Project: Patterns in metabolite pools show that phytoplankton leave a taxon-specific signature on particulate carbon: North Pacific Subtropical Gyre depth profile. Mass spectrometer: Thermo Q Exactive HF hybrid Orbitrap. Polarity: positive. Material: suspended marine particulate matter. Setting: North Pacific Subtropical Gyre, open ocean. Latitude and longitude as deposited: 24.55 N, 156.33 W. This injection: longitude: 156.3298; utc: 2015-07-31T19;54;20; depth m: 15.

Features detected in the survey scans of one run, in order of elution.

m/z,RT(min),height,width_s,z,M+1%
297.179,0.76,3.5e5,2,-,-
311.122,0.76,3.3e5,2,-,-
116.107,0.76,3.2e5,3,-,-
314.858,0.76,3.1e5,4,-,-
129.979,0.76,2.6e5,2,-,-
177.064,0.76,2.5e5,2,-,-
278.901,0.76,2.5e5,4,-,-
278.027,0.76,2.4e5,3,-,-
148.061,0.76,2.1e5,3,-,-
194.060,0.76,2.0e5,5,-,-
94.547,0.76,1.8e5,4,-,-
289.894,0.76,1.8e5,2,-,-
286.942,0.76,1.8e5,3,-,-
162.076,0.76,5.6e5,2,-,-
142.052,0.76,5.5e5,6,-,-
165.068,0.76,5.1e5,6,-,-
135.003,0.76,4.9e5,1,-,-
130.050,0.76,4.5e5,3,-,-
122.548,0.76,3.4e5,5,-,-
142.035,0.76,2.8e5,3,-,-
274.188,0.76,2.8e5,2,-,-
239.052,0.76,2.7e5,1,-,-
373.099,0.76,2.7e5,1,-,-
196.004,0.76,2.5e5,3,-,-
120.102,0.76,2.0e5,2,-,-
211.080,0.76,1.6e5,2,-,-
186.897,0.76,1.6e5,4,-,-
348.154,0.76,1.4e5,1,-,-
351.117,0.77,5.8e5,1,-,-
207.069,0.77,4.5e5,2,-,-
176.011,0.77,4.3e5,2,-,-
291.132,0.77,3.8e5,2,-,-
116.048,0.77,3.3e5,2,-,-
94.066,0.77,3.1e5,2,-,-
223.064,0.77,2.8e5,3,-,-
197.090,0.77,2.3e5,2,-,-
114.040,0.77,2.1e5,3,-,-
303.132,0.77,1.9e5,1,-,-
130.087,0.77,3.6e5,4,-,-
147.113,0.77,3.1e5,3,-,-
205.118,0.77,2.8e5,2,-,-
218.139,0.77,2.5e5,2,-,-
290.848,0.77,1.4e5,6,-,-
128.119,0.78,6.2e5,3,-,-
129.103,0.78,5.4e5,4,-,-
148.043,0.78,5.1e5,3,-,-
113.108,0.78,4.5e5,3,-,-
95.044,0.78,4.3e5,5,-,-
246.145,0.78,4.2e5,3,-,-
148.097,0.78,4.2e5,3,-,-
182.068,0.78,4.2e5,5,-,-
158.081,0.78,3.3e5,3,-,-
130.134,0.78,3.2e5,2,-,-
133.097,0.78,3.0e5,3,-,-
242.858,0.78,2.9e5,3,-,-
370.802,0.78,2.8e5,2,-,-
212.053,0.78,2.6e5,1,-,-
186.061,0.78,2.5e5,4,-,-
131.118,0.78,2.5e5,2,-,-
217.069,0.78,2.3e5,3,-,-
143.118,0.78,2.3e5,2,-,-
368.805,0.78,2.2e5,2,-,-
101.108,0.78,2.1e5,3,-,-
141.102,0.78,2.0e5,2,-,-
145.035,0.78,1.9e5,3,-,-
184.900,0.78,1.7e5,7,-,-
124.076,0.78,1.7e5,1,-,-
120.066,0.78,1.7e5,5,-,-
322.812,0.78,1.6e5,2,-,-
191.054,0.78,1.5e5,2,-,-
142.134,0.78,1.4e5,1,-,-
215.088,0.78,1.3e5,9,-,-
202.874,0.78,1.1e5,2,-,-
100.076,0.78,5.8e5,3,-,-
104.071,0.78,5.3e5,3,-,-
187.058,0.78,4.6e5,2,-,-
169.072,0.78,4.2e5,3,-,-
401.130,0.78,4.0e5,2,-,-
166.054,0.78,3.3e5,3,-,-
302.814,0.78,2.3e5,7,-,-
100.087,0.78,2.3e5,7,-,-
244.855,0.78,2.3e5,7,-,-
144.982,0.78,2.1e5,3,-,-
156.113,0.78,2.0e5,3,-,-
262.933,0.78,2.0e5,7,-,-
158.129,0.78,2.0e5,2,-,-
360.773,0.78,1.8e5,2,-,-
300.817,0.78,1.7e5,6,-,-
333.130,0.78,1.5e5,4,-,-
304.811,0.78,1.4e5,6,-,-
382.767,0.78,1.4e5,2,-,-
128.082,0.78,1.3e5,4,-,-
140.118,0.78,1.3e5,4,-,-
239.917,0.78,1.2e5,1,-,-
154.098,0.78,1.1e5,4,-,-
184.030,0.79,5.3e5,3,-,-
113.071,0.79,4.2e5,5,-,-
153.077,0.79,4.2e5,3,-,-
187.060,0.79,3.0e5,2,-,-
154.072,0.79,2.1e5,1,-,-
